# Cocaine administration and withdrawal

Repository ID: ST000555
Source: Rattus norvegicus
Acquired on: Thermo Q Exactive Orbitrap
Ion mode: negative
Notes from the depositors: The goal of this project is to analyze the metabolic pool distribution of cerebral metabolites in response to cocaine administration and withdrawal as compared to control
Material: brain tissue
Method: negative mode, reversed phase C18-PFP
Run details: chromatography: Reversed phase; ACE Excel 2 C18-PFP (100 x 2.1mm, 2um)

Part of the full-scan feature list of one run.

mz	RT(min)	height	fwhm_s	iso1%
803.6	0.29	5.8e3	3	-
380.0	0.53	1.4e4	3	-
339.1	0.53	9.6e3	3	-
291.1	0.53	5.6e3	3	19
356.0	0.53	5.5e3	2	-
304.1	0.55	2.6e4	2	18
340.1	0.55	1.4e4	2	-
579.1	0.55	2.7e4	2	18
205.0	0.55	2.5e4	2	15
298.1	0.55	2.5e4	2	-
185.0	0.55	1.6e4	2	-
191.0	0.55	1.1e4	2	19
127.1	0.55	9.3e3	3	-
167.0	0.55	8.8e3	2	-
289.1	0.56	2.9e4	5	-
401.9	0.56	6.6e3	2	-
115.0	0.58	1.8e4	3	-
139.0	0.58	9.5e3	1	-
169.1	0.58	7.5e3	5	-
569.2	0.58	6.5e3	4	-
282.1	0.58	2.8e4	4	-
560.0	0.58	2.7e4	2	-
372.1	0.58	1.8e4	2	-
552.7	0.58	1.7e4	2	-
569.7	0.58	1.7e4	2	38
317.1	0.58	1.6e4	3	-
103.1	0.58	1.4e4	2	-
538.5	0.58	1.2e4	2	-
327.0	0.58	1.1e4	2	-
231.1	0.58	1.0e4	2	-
85.0	0.58	8.0e3	3	-
345.2	0.58	6.8e3	1	-
131.1	0.59	3.6e4	2	-
177.0	0.59	3.6e4	2	-
161.1	0.59	2.9e4	2	-
87.0	0.59	2.8e4	3	-
629.7	0.59	2.6e4	2	-
387.0	0.59	2.2e4	3	-
488.8	0.59	1.9e4	2	-
229.0	0.59	1.8e4	3	-
199.0	0.59	1.5e4	8	-
130.1	0.59	1.4e4	3	-
190.1	0.59	1.2e4	3	-
671.4	0.59	1.1e4	2	-
595.0	0.59	1.0e4	2	-
319.1	0.59	9.8e3	3	-
446.8	0.59	6.9e3	3	-
514.8	0.59	6.7e3	4	-
175.1	0.60	3.6e4	2	-
311.9	0.60	3.4e4	3	-
433.8	0.60	2.9e4	2	-
550.0	0.60	2.3e4	7	-
776.9	0.60	1.7e4	3	60
452.1	0.60	1.6e4	2	-
809.7	0.60	1.3e4	2	-
616.4	0.60	1.3e4	3	-
433.1	0.60	1.3e4	2	-
290.0	0.60	1.1e4	4	-
832.7	0.60	1.0e4	2	-
354.1	0.60	8.6e3	2	-
972.8	0.60	8.4e3	3	-
540.0	0.60	6.2e3	2	-
876.7	0.60	6.0e3	1	-
702.9	0.60	3.2e4	2	65
940.8	0.60	3.1e4	2	90
799.9	0.60	3.1e4	3	-
757.9	0.60	3.0e4	2	-
756.9	0.60	2.2e4	1	-
754.7	0.60	2.1e4	2	-
617.9	0.60	2.0e4	2	-
148.1	0.60	1.9e4	3	-
255.1	0.60	1.7e4	3	-
960.7	0.60	1.6e4	2	63
495.0	0.60	1.5e4	2	-
690.9	0.60	1.4e4	2	41
812.0	0.60	1.3e4	3	-
571.8	0.60	1.2e4	3	-
864.0	0.60	1.1e4	2	-
681.0	0.60	9.4e3	1	-
673.7	0.60	9.3e3	2	-
804.1	0.60	8.4e3	1	-
736.8	0.60	7.5e3	2	-
524.9	0.60	7.4e3	2	-
675.4	0.60	6.1e3	2	-
228.1	0.61	3.7e4	2	-
836.1	0.61	3.6e4	2	-
660.9	0.61	3.6e4	2	-
928.9	0.61	3.4e4	2	-
610.0	0.61	3.0e4	2	52
463.2	0.61	2.8e4	2	-
241.1	0.61	2.6e4	2	-
842.9	0.61	2.6e4	2	-
666.9	0.61	2.5e4	3	-
843.9	0.61	2.4e4	8	-
938.0	0.61	2.4e4	1	-
581.9	0.61	2.4e4	6	-
895.8	0.61	2.2e4	2	42
807.8	0.61	2.0e4	2	57
851.8	0.61	1.7e4	2	-
111.1	0.61	1.3e4	4	-
985.0	0.61	1.3e4	2	-
888.0	0.61	9.2e3	2	-
821.3	0.61	8.2e3	3	-
838.0	0.61	7.5e3	2	-
805.0	0.61	7.4e3	2	-
900.8	0.61	6.9e3	2	86
723.9	0.61	6.8e3	2	-
839.9	0.62	3.5e4	2	-
830.0	0.62	3.5e4	2	37
515.7	0.62	3.0e4	2	-
689.0	0.62	2.9e4	2	-
842.0	0.62	2.6e4	4	-
193.1	0.62	2.5e4	2	-
658.9	0.62	2.4e4	3	-
849.9	0.62	2.4e4	3	-
976.9	0.62	2.4e4	3	-
483.8	0.62	2.3e4	2	-
257.2	0.62	2.2e4	6	-
477.9	0.62	2.2e4	2	-
885.1	0.62	2.1e4	2	-
793.1	0.62	1.8e4	3	-
295.1	0.62	1.6e4	1	-
369.2	0.62	1.5e4	2	-
814.9	0.62	1.0e4	2	-
275.3	0.62	8.8e3	2	-
191.1	0.62	8.1e3	2	-
447.9	0.62	2.5e4	2	-
913.9	0.62	1.3e4	4	-
272.1	0.64	3.3e4	2	-
613.8	0.64	3.2e4	3	63
271.1	0.64	3.1e4	4	-
126.0	0.64	2.6e4	2	-
413.0	0.64	2.6e4	4	-
314.1	0.64	2.6e4	5	-
182.1	0.64	2.1e4	1	-
657.4	0.64	2.1e4	3	-
249.1	0.64	2.0e4	2	-
979.0	0.64	1.9e4	4	-
198.1	0.64	1.9e4	2	-
426.0	0.64	1.9e4	3	-
906.2	0.64	1.8e4	4	-
455.0	0.64	1.7e4	1	-
575.9	0.64	1.5e4	6	-
685.9	0.64	1.5e4	4	-
491.9	0.64	1.4e4	4	-
625.2	0.64	1.3e4	4	-
504.8	0.64	3.7e4	3	-
329.9	0.64	3.5e4	3	-
319.9	0.64	3.5e4	2	-
377.0	0.64	3.3e4	4	-
910.2	0.64	3.3e4	4	-
723.2	0.64	3.0e4	4	-
382.1	0.64	2.9e4	4	-
429.1	0.64	2.7e4	3	-
710.1	0.64	2.7e4	3	-
818.9	0.64	2.6e4	5	-
678.7	0.64	2.5e4	2	-
708.9	0.64	2.5e4	2	-
602.9	0.64	2.5e4	3	-
813.3	0.64	2.4e4	4	-
710.9	0.64	2.4e4	3	-
871.9	0.64	2.4e4	4	-
492.8	0.64	2.3e4	2	-
693.9	0.64	2.3e4	5	-
597.0	0.64	2.3e4	4	-
869.1	0.64	2.3e4	4	-
934.7	0.64	2.3e4	4	-
770.6	0.64	2.2e4	4	-
482.9	0.64	2.2e4	4	-
790.9	0.64	2.2e4	4	-
564.9	0.64	2.1e4	4	-
434.9	0.64	2.1e4	5	-
230.0	0.64	2.1e4	4	-
940.9	0.64	2.0e4	2	-
384.1	0.64	2.0e4	3	-
452.0	0.64	1.9e4	2	-
611.8	0.64	1.9e4	4	-
518.1	0.64	1.9e4	3	-
578.0	0.64	1.9e4	3	-
803.1	0.64	1.9e4	2	-
273.1	0.64	1.8e4	4	-
466.9	0.64	1.8e4	3	-
466.0	0.64	1.7e4	4	-
751.9	0.64	1.7e4	5	-
529.9	0.64	1.6e4	3	-
486.0	0.64	1.6e4	4	-
288.1	0.64	1.6e4	3	-
630.8	0.64	1.5e4	4	-
690.0	0.64	1.5e4	6	-
636.9	0.64	1.4e4	5	-
636.0	0.64	1.3e4	3	-
760.9	0.64	1.3e4	3	-
472.8	0.65	3.7e4	3	-
383.0	0.65	3.7e4	3	-
445.7	0.65	3.7e4	2	-
983.0	0.65	3.4e4	2	-
420.0	0.65	3.4e4	2	-
456.2	0.65	3.3e4	5	-
687.9	0.65	3.3e4	1	-
747.9	0.65	3.3e4	2	65
